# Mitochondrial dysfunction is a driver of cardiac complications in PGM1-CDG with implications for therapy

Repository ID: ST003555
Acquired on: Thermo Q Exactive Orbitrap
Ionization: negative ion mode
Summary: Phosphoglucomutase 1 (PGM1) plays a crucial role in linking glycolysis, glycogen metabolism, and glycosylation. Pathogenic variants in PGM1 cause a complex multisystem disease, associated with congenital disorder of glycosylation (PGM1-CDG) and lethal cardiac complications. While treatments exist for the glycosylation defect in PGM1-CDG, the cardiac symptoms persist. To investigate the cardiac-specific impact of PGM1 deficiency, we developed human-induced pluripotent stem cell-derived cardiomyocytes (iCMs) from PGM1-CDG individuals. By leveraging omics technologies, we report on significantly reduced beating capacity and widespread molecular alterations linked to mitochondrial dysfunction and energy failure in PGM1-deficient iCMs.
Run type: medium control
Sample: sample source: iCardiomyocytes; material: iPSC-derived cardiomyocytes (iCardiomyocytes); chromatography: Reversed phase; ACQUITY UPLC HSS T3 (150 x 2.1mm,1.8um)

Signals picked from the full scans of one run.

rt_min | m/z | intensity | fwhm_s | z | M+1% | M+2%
9.54 | 271.940 | 1.0e6 | 44 | - | - | -
9.54 | 114.934 | 2.5e6 | 30 | - | - | -
9.54 | 158.893 | 8.6e5 | 73 | - | - | -
9.55 | 103.040 | 1.3e7 | 2 | - | - | -
9.55 | 317.976 | 2.0e6 | 42 | - | - | -
9.55 | 173.046 | 7.9e5 | 43 | - | - | -
9.55 | 122.033 | 3.8e5 | 120 | - | - | -
9.55 | 283.028 | 3.7e5 | 45 | - | - | -
9.56 | 155.002 | 1.2e7 | 16 | - | - | -
9.56 | 217.003 | 2.5e6 | 53 | - | - | -
9.56 | 105.019 | 5.4e5 | 68 | - | - | -
9.56 | 78.919 | 3.9e5 | 14 | - | - | -
9.57 | 80.917 | 4.6e5 | 16 | - | - | -
9.58 | 157.012 | 6.4e5 | 45 | - | - | -
9.59 | 234.872 | 9.9e5 | 94 | - | - | -
9.59 | 401.130 | 8.2e5 | 130 | - | - | -
9.60 | 194.906 | 3.7e5 | 40 | - | - | -
9.62 | 96.969 | 1.5e6 | 2 | - | - | -
9.62 | 239.871 | 5.8e5 | 52 | - | - | -
9.62 | 141.014 | 3.6e5 | 13 | - | - | -
9.64 | 300.127 | 2.1e6 | 56 | 1 | 13 | -
9.65 | 206.968 | 1.8e6 | 39 | - | - | -
9.65 | 156.001 | 6.9e5 | 174 | - | - | -
9.65 | 236.870 | 6.0e5 | 93 | - | - | -
9.68 | 130.944 | 1.2e7 | 14 | - | - | -
9.68 | 119.035 | 7.0e6 | 10 | - | - | -
9.68 | 101.024 | 5.4e6 | 33 | - | - | -
9.68 | 122.025 | 5.1e6 | 65 | - | - | -
9.68 | 75.009 | 3.2e6 | 111 | - | - | -
9.68 | 127.001 | 3.1e6 | 148 | - | - | -
9.68 | 114.934 | 2.6e6 | 103 | - | - | -
9.68 | 72.993 | 1.2e6 | 142 | - | - | -
9.68 | 100.004 | 5.9e5 | 108 | - | - | -
9.68 | 92.975 | 4.5e5 | 121 | - | - | -
9.68 | 156.999 | 4.4e5 | 127 | - | - | -
9.68 | 177.040 | 3.8e5 | 140 | - | - | -
9.69 | 155.002 | 1.2e7 | 8 | - | - | -
9.70 | 346.295 | 8.3e5 | 83 | - | - | -
9.70 | 305.023 | 6.6e5 | 46 | - | - | -
9.70 | 345.275 | 4.5e5 | 41 | - | - | -
9.71 | 237.871 | 1.0e6 | 100 | - | - | -
9.73 | 216.854 | 6.6e5 | 93 | - | - | -
9.74 | 240.871 | 1.7e6 | 96 | - | - | -
9.75 | 119.035 | 6.3e6 | 43 | - | - | -
9.75 | 117.929 | 5.7e6 | 103 | - | - | -
9.75 | 222.999 | 7.1e5 | 27 | - | - | -
9.75 | 127.015 | 4.9e5 | 119 | - | - | -
9.76 | 201.026 | 1.9e6 | 94 | - | - | -
9.76 | 158.939 | 6.5e5 | 98 | - | - | -
9.76 | 199.022 | 3.9e5 | 43 | - | - | -
9.77 | 316.121 | 5.0e5 | 98 | - | - | -
9.77 | 262.970 | 4.1e5 | 50 | - | - | -
9.79 | 155.002 | 1.2e7 | 38 | - | - | -
9.79 | 171.030 | 2.2e6 | 91 | - | - | -
9.79 | 139.038 | 4.9e5 | 32 | - | - | -
9.82 | 154.996 | 6.1e5 | 127 | - | - | -
9.83 | 171.028 | 6.3e5 | 62 | - | - | -
9.84 | 242.873 | 6.2e5 | 97 | - | - | -
9.84 | 306.076 | 5.3e5 | 77 | - | - | -
9.85 | 238.870 | 1.1e6 | 54 | - | - | -
9.91 | 130.944 | 1.1e7 | 6 | - | - | -
9.91 | 184.986 | 5.8e5 | 76 | - | - | -
9.99 | 146.966 | 5.4e6 | 7 | - | - | -
9.99 | 181.947 | 1.4e6 | 23 | - | - | -
9.99 | 237.950 | 9.1e5 | 20 | - | - | -
9.99 | 239.946 | 3.6e5 | 19 | - | - | -
10.04 | 119.947 | 3.8e5 | 26 | - | - | -
10.09 | 133.992 | 1.3e6 | 18 | - | - | -
10.11 | 130.944 | 1.1e7 | 6 | - | - | -
10.14 | 161.914 | 8.1e6 | 16 | - | - | -
10.14 | 143.991 | 5.0e6 | 23 | - | - | -
10.14 | 159.965 | 7.4e5 | 21 | - | - | -
10.14 | 376.208 | 4.3e5 | 18 | - | - | -
10.15 | 146.966 | 6.2e6 | 8 | - | - | -
10.15 | 188.018 | 1.5e6 | 23 | - | - | -
10.16 | 124.984 | 2.2e6 | 17 | - | - | -
10.16 | 326.192 | 1.8e6 | 17 | 1 | 12 | -
10.17 | 162.914 | 9.6e5 | 21 | - | - | -
10.17 | 200.859 | 4.4e5 | 49 | - | - | -
10.17 | 159.919 | 4.1e5 | 21 | - | - | -
10.18 | 171.986 | 5.0e6 | 22 | - | - | -
10.34 | 111.020 | 5.4e5 | 229 | - | - | -
10.36 | 194.095 | 9.6e5 | 49 | - | - | -
10.36 | 267.046 | 5.0e5 | 36 | - | - | -
10.38 | 185.043 | 6.3e6 | 49 | - | - | -
10.38 | 223.020 | 3.6e6 | 154 | - | - | -
10.38 | 199.028 | 4.6e5 | 38 | - | - | -
10.39 | 139.038 | 6.2e5 | 49 | - | - | -
10.39 | 368.153 | 4.8e5 | 108 | - | - | -
10.40 | 110.976 | 1.9e6 | 18 | - | - | -
10.43 | 100.934 | 7.0e6 | 74 | - | - | -
10.43 | 99.926 | 2.9e6 | 87 | - | - | -
10.43 | 158.893 | 8.6e5 | 10 | - | - | -
10.46 | 130.944 | 1.4e7 | 7 | - | - | -
10.50 | 100.934 | 7.1e6 | 21 | - | - | -
10.53 | 203.905 | 4.7e5 | 133 | - | - | -
10.54 | 130.944 | 1.4e7 | 3 | - | - | -
10.54 | 155.002 | 1.2e7 | 10 | - | - | -
10.54 | 158.119 | 6.5e6 | 165 | - | - | -
10.54 | 145.062 | 2.7e6 | 154 | 1 | 6 | -
